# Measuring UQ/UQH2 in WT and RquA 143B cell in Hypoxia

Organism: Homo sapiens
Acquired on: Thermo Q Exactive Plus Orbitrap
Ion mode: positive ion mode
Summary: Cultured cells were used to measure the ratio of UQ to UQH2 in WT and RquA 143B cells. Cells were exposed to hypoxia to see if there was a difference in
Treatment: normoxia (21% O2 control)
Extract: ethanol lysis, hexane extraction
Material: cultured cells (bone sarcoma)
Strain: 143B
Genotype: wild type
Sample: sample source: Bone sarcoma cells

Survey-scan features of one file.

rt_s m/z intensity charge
496 879.751 4.5e4 -
496 894.704 4.5e4 -
496 926.752 4.3e4 1
496 816.547 4.2e4 -
497 872.731 4.2e4 -
497 638.631 4.6e4 -
497 797.515 1.1e5 -
497 896.719 8.0e4 -
497 798.538 5.8e4 -
498 816.748 5.2e4 -
499 617.634 6.2e4 -
499 805.573 4.6e4 -
500 638.635 4.5e4 -
501 748.549 1.3e5 -
501 815.748 9.9e4 -
501 804.571 9.0e4 -
501 814.544 6.7e4 -
501 626.602 6.2e4 -
501 831.719 6.2e4 1
501 816.552 4.4e4 -
501 638.627 5.3e4 -
502 602.611 7.2e4 -
502 924.741 4.6e4 -
502 953.787 4.2e4 -
502 618.645 7.2e4 -
503 796.513 2.3e5 -
503 797.541 1.2e5 -
504 963.835 8.3e4 1
504 704.584 4.9e4 -
504 805.575 4.3e4 -
505 618.634 5.8e4 -
506 980.812 7.8e4 1
506 834.603 4.7e4 -
508 742.542 4.4e4 -
508 979.809 1.1e5 -
508 617.647 5.9e4 -
508 856.571 4.5e4 -
509 704.577 4.8e4 -
511 805.575 4.8e4 -
511 638.632 4.6e4 -
